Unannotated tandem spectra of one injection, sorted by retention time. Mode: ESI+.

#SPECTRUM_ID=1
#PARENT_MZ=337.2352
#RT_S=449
# Product m/z	Height
219.1378	1
254.8645	1
255.1112	1
295.8637	1
296.0354	1
296.0822	1
296.1275	2
300.8701	1
318.9214	1
319.1132	1
319.2301	1
319.2969	1
337.2343	100
//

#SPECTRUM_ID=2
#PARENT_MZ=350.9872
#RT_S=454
# Product m/z	Height
103.0524	5
105.0698	7
143.0832	5
183.0811	4
201.0884	8
245.1325	4
272.9854	9
274.9822	4
305.1254	4
305.1525	7
333.1564	12
333.2059	4
334.3056	4
350.9868	100
//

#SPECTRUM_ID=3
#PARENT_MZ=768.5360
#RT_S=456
# Product m/z	Height
376.2599	78
393.2863	100
751.5109	15
768.5374	18
//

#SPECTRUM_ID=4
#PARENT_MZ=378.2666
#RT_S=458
# Product m/z	Height
135.0803	2
210.1284	3
219.1173	4
293.0965	4
295.1948	3
305.0346	3
319.1857	3
337.0041	3
337.1066	8
343.1711	4
360.1878	9
360.2198	5
376.2696	6
378.2660	100
//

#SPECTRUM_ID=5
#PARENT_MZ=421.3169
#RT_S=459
# Product m/z	Height
339.1267	3
339.1977	3
376.2592	100
380.1193	3
380.2266	4
403.2018	3
421.3197	71
//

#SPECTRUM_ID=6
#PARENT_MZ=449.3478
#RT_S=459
# Product m/z	Height
74.0953	11
237.1336	20
269.0477	15
311.0294	8
376.2624	67
385.0793	13
393.1777	7
396.1699	9
408.0235	13
408.1032	11
408.1303	31
431.0928	8
447.8438	10
449.3494	100
//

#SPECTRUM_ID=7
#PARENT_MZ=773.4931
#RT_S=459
# Product m/z	Height
398.2400	100
701.3670	8
773.5001	73
//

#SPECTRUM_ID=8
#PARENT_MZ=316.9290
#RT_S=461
# Product m/z	Height
88.0211	38
127.0399	1
145.0497	2
245.2263	1
263.2353	2
264.1547	1
271.1076	1
275.8896	2
281.2433	1
299.2197	2
299.2575	1
316.9293	100
//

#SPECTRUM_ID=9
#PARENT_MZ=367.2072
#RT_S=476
# Product m/z	Height
105.0705	2
137.0592	1
285.1385	3
321.1178	2
321.1547	2
321.1979	2
331.2226	1
349.0679	2
349.1231	2
349.1446	8
349.1648	1
349.2002	2
349.2360	2
367.2083	100
//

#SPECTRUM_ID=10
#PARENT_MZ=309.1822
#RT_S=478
# Product m/z	Height
179.0437	2
179.1101	2
231.1123	4
254.8706	4
258.8697	2
268.0141	2
268.0997	33
272.8848	3
273.1831	2
273.2314	2
291.1317	3
291.1934	4
291.2528	2
309.1847	100
//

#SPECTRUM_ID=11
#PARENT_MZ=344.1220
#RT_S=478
# Product m/z	Height
133.0849	6
151.1142	3
237.2250	3
250.1323	3
250.9995	3
261.8810	4
301.0808	9
302.8544	3
303.0948	75
303.1552	4
327.2023	37
329.0852	5
331.1024	91
344.1219	100
//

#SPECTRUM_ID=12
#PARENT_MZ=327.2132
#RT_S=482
# Product m/z	Height
98.9837	6
105.0331	8
105.0693	2
174.9920	5
207.0811	2
208.1015	1
223.0757	3
244.8865	1
251.0008	3
286.2821	1
291.1949	1
309.2035	1
310.2333	2
327.2137	100
//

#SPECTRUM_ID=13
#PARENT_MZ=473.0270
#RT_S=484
# Product m/z	Height
173.0846	2
325.1667	3
369.1594	2
413.8156	4
427.1257	3
432.1481	2
438.1772	2
455.0521	2
455.2795	2
456.1717	8
464.7766	4
473.0273	100
//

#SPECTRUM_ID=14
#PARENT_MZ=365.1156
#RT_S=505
# Product m/z	Height
283.1305	5
289.1454	7
291.1942	5
305.1668	6
307.1511	9
324.0845	6
324.1288	6
324.1597	7
329.2545	5
347.1224	7
347.1718	12
347.2000	6
347.2581	5
365.1154	100
//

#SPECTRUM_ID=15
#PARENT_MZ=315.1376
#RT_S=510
# Product m/z	Height
105.0332	1
149.0596	1
255.8691	1
261.2255	1
269.2455	3
273.8845	1
274.0399	4
279.2303	2
281.0511	1
282.0508	3
297.1262	4
297.2402	1
315.1356	100
//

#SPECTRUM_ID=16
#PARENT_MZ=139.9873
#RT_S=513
# Product m/z	Height
55.0556	11
57.0351	8
57.9345	16
72.9111	7
74.9012	7
79.0557	18
80.9762	14
81.0691	60
83.9337	7
95.9734	14
96.0798	46
98.9628	43
98.9821	100
99.0816	51
//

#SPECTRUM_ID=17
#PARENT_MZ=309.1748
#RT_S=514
# Product m/z	Height
85.1015	3
89.0594	4
109.0955	2
133.0853	3
151.0965	21
152.0997	16
207.1009	6
253.1411	3
272.8835	3
291.2292	3
292.2574	100
307.1350	2
//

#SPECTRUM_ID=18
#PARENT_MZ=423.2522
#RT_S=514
# Product m/z	Height
170.9936	2
173.0096	2
341.1980	100
382.2246	28
423.2490	26
//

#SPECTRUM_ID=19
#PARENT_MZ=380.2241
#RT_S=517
# Product m/z	Height
89.0594	4
133.0862	4
165.0520	6
195.1239	11
221.1485	4
298.1260	4
317.2110	8
337.1840	7
339.0815	4
339.1551	6
339.1705	3
339.1988	68
362.1570	3
363.3107	100
//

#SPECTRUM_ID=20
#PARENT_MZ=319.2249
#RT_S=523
# Product m/z	Height
151.0977	2
155.0842	1
157.0515	1
171.1125	1
185.0357	1
217.1251	1
259.1736	2
261.1278	1
261.1844	1
278.0503	1
284.2081	1
301.1546	2
301.2169	3
319.2249	100
//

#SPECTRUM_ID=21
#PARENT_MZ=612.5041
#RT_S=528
# Product m/z	Height
257.2478	11
281.0512	2
297.0841	1
301.2757	2
345.3009	1
355.0709	5
356.0709	1
357.0696	2
403.3416	6
461.3845	1
595.1383	1
595.3318	1
595.4791	20
612.5058	100
//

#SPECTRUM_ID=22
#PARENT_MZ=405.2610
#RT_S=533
# Product m/z	Height
337.2733	1
405.2602	100
//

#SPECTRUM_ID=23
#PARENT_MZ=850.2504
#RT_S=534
# Product m/z	Height
223.0645	1
281.0518	3
297.0804	3
341.0170	2
355.0696	18
371.1012	21
429.0903	6
445.1198	16
503.1031	4
519.1406	4
577.1271	2
815.2115	19
847.6194	2
850.2473	100
//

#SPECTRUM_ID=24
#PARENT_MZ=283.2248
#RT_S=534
# Product m/z	Height
97.1006	1
123.1171	1
163.1451	1
171.0253	2
172.8648	4
188.8562	1
200.8574	9
209.1886	1
213.8886	13
241.8843	25
265.2200	2
265.2513	2
267.0130	2
283.2232	100
//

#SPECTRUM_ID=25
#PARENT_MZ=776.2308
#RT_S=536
# Product m/z	Height
223.0662	4
281.0522	10
297.0787	4
355.0712	20
371.1010	34
389.1094	4
429.0889	8
445.1190	15
503.1064	12
503.1244	3
519.1351	8
730.1555	11
741.1924	20
776.2338	100
//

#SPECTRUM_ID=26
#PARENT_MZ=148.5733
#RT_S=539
# Product m/z	Height
65.0384	47
80.0255	5
93.0334	41
121.0282	100
//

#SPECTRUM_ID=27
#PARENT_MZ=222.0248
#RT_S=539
# Product m/z	Height
72.9352	2
115.9618	4
124.9697	9
144.0043	4
149.0208	4
152.9631	11
164.9655	2
177.9631	2
178.9659	2
180.9595	100
208.9646	84
219.9894	6
//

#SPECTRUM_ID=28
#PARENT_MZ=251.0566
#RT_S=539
# Product m/z	Height
81.0701	3
107.0835	3
109.1031	6
121.0992	4
123.1181	3
135.1170	5
137.1326	3
153.0182	3
181.1281	3
189.1619	6
191.1785	100
206.9659	5
215.1811	6
233.1902	25
//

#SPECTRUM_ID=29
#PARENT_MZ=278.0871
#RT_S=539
# Product m/z	Height
114.9862	6
148.9679	6
149.0244	22
152.9648	11
175.9850	5
180.9616	59
208.9655	100
220.9535	15
221.9864	80
235.0113	9
237.0256	6
251.0408	7
261.2493	8
265.0277	41
//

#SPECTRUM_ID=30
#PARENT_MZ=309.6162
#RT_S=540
# Product m/z	Height
57.0695	26
133.0871	24
140.9780	25
149.0234	19
167.9732	34
178.9800	42
183.9570	100
210.9822	23
213.0399	23
239.0174	57
258.0357	34
267.0228	69
285.0202	27
287.9780	36
//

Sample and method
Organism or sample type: Escherichia coli
Acquired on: TripleTOF 6600
This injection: time: 5 h (logarithmic phase); strain: W3110
Study: Multi-omics of E coli W3110 microbeMASST submission
MassIVE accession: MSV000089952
